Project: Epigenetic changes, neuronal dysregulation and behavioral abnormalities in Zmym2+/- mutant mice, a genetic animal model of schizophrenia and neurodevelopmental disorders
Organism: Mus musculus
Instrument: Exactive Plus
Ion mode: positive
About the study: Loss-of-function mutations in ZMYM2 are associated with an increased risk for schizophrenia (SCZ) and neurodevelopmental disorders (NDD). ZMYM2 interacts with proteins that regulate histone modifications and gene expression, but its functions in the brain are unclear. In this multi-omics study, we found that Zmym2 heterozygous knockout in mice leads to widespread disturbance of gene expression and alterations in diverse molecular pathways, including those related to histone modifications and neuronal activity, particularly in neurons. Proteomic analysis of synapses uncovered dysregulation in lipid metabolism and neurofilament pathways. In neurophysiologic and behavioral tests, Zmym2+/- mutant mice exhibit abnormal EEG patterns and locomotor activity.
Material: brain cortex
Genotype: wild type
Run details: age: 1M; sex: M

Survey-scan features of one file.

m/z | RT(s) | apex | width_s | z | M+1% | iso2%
939.596 | 427 | 1.7e5 | 3 | 1 | 65 | 21
575.423 | 427 | 9.5e4 | 4 | 1 | 42 | -
540.535 | 428 | 3.9e5 | 6 | 1 | 40 | 8
503.302 | 431 | 8.5e4 | 8 | 1 | 34 | -
388.355 | 433 | 3.8e5 | 4 | 1 | 23 | -
498.346 | 433 | 1.4e5 | 8 | 1 | 41 | -
397.416 | 433 | 2.4e5 | 4 | 1 | 31 | -
367.336 | 433 | 1.1e5 | 4 | 1 | 26 | -
463.377 | 434 | 1.0e5 | 13 | - | - | -
385.347 | 435 | 5.2e5 | 3 | 1 | 28 | -
407.329 | 435 | 9.3e4 | 3 | 1 | 33 | -
446.421 | 436 | 1.1e5 | 4 | 1 | 34 | -
415.378 | 436 | 3.4e5 | 3 | 1 | 22 | -
432.405 | 436 | 3.0e5 | 3 | 1 | 30 | -
245.132 | 436 | 8.4e4 | 87 | - | - | -
350.892 | 437 | 8.2e4 | 62 | - | - | -
433.365 | 437 | 8.2e4 | 8 | - | - | -
465.393 | 437 | 1.1e5 | 7 | - | - | -
427.379 | 438 | 2.7e5 | 4 | 1 | 18 | -
449.361 | 438 | 1.5e5 | 4 | - | - | -
429.373 | 439 | 7.5e4 | 4 | - | - | -
447.347 | 440 | 7.3e5 | 4 | 1 | 32 | -
469.329 | 440 | 3.6e5 | 3 | 1 | 33 | 8
478.389 | 440 | 1.8e5 | 3 | 1 | 31 | -
445.311 | 441 | 1.2e5 | 3 | - | - | -
467.292 | 441 | 8.6e4 | 3 | 1 | 38 | -
547.520 | 444 | 1.2e5 | 5 | 1 | 38 | -
292.956 | 445 | 7.9e4 | 53 | - | - | -
702.214 | 446 | 1.4e5 | 3 | 1 | 60 | -
477.393 | 446 | 1.0e5 | 11 | - | - | -
430.888 | 446 | 1.0e5 | 21 | - | - | -
220.934 | 446 | 9.5e4 | 52 | - | - | -
500.468 | 446 | 9.0e4 | 18 | - | - | -
397.368 | 446 | 2.4e5 | 4 | 1 | 32 | -
382.331 | 446 | 1.1e5 | 30 | - | - | -
414.394 | 446 | 1.0e5 | 4 | - | - | -
439.414 | 446 | 8.2e4 | 8 | - | - | -
568.495 | 446 | 1.6e5 | 13 | - | - | -
354.373 | 446 | 1.3e5 | 3 | - | - | -
610.540 | 446 | 1.2e5 | 18 | - | - | -
